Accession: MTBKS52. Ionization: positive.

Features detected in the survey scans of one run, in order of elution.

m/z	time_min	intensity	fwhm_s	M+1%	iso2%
262.865	17.97	2.9e1	8	-	-
146.975	17.97	2.8e1	6	-	-
187.966	17.97	1.9e1	9	-	-
109.970	17.97	1.4e1	4	-	-
247.951	17.97	1.4e1	4	-	-
148.472	17.97	1.4e1	3	-	-
371.821	17.97	1.4e1	4	-	-
288.902	17.97	1.0e1	3	-	-
275.895	17.98	4.9e1	4	-	-
263.868	17.98	3.4e1	9	-	-
144.986	17.98	2.9e1	8	-	-
100.510	17.98	1.8e1	19	-	-
145.935	17.99	4.5e1	11	-	-
110.522	17.99	3.8e1	11	-	-
260.880	17.99	3.6e1	11	-	-
420.799	17.99	2.2e1	6	-	-
129.961	17.99	1.8e1	6	-	-
102.015	17.99	1.3e1	6	-	-
148.475	17.99	1.2e1	7	-	-
256.898	17.99	2.8e1	4	-	-
183.988	17.99	2.4e1	9	-	-
276.903	17.99	2.3e1	3	-	-
127.459	17.99	2.0e1	12	-	-
289.885	17.99	1.3e1	5	-	-
406.799	18.00	2.2e1	6	-	-
454.787	18.00	8.5e0	4	-	-
480.717	18.01	2.5e1	3	-	-
199.994	18.01	2.0e1	3	-	-
208.946	18.01	1.0e1	4	-	-
270.893	18.02	2.8e1	4	-	-
494.812	18.02	2.3e1	2	-	-
131.975	18.03	2.6e1	9	-	-
285.900	18.03	1.7e1	4	-	-
206.440	18.03	1.6e1	5	-	-
127.968	18.03	1.5e1	8	-	-
239.894	18.03	9.4e0	5	-	-
478.721	18.03	9.1e0	3	-	-
305.901	18.04	1.8e1	5	-	-
152.995	18.04	1.3e1	5	-	-
271.900	18.04	1.2e1	4	-	-
